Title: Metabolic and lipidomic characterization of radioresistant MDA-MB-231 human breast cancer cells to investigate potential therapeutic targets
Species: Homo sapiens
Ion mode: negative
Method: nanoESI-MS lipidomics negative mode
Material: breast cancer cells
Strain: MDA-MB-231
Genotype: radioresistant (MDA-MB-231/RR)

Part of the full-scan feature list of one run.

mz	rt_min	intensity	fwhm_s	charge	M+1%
721.6	1.01	3.6e3	6	-	-
511.5	1.01	3.3e3	1	-	-
1068.3	1.01	3.2e3	2	-	-
510.3	1.01	2.8e3	3	-	-
1067.3	1.01	2.6e3	3	-	-
1038.9	1.01	2.6e3	8	-	-
556.5	1.02	4.0e3	7	-	-
581.9	1.02	3.6e3	3	-	-
831.9	1.02	3.5e3	21	-	-
757.6	1.02	3.4e3	4	-	-
626.2	1.02	3.1e3	5	-	-
535.7	1.02	6.9e3	3	-	-
596.2	1.02	6.9e3	2	-	-
508.3	1.02	2.7e3	3	-	-
1086.5	1.02	2.6e3	1	-	-
593.8	1.02	6.2e3	1	-	-
748.5	1.02	5.6e3	4	-	-
863.6	1.02	4.9e3	8	1	63
590.1	1.02	4.4e3	5	-	-
611.6	1.02	4.2e3	1	-	-
1014.5	1.02	2.6e3	10	1	74
633.8	1.02	2.8e3	4	-	-
693.6	1.02	2.6e3	3	-	-
597.3	1.03	3.7e3	3	-	-
886.7	1.03	5.3e3	2	-	-
762.6	1.03	3.2e3	7	-	-
718.6	1.03	5.9e3	3	1	74
597.4	1.03	3.9e3	1	-	-
835.4	1.03	3.6e3	2	-	-
776.7	1.03	3.5e3	7	-	-
1040.7	1.03	3.4e3	9	-	-
831.7	1.03	2.6e3	1	-	-
539.1	1.03	6.7e3	13	-	-
558.1	1.03	5.8e3	11	-	-
810.1	1.03	3.8e3	7	1	57
631.2	1.03	3.4e3	5	-	-
773.5	1.03	3.2e3	2	-	-
766.6	1.03	2.8e3	4	-	-
587.9	1.03	5.1e3	3	-	-
887.3	1.03	3.9e3	1	-	-
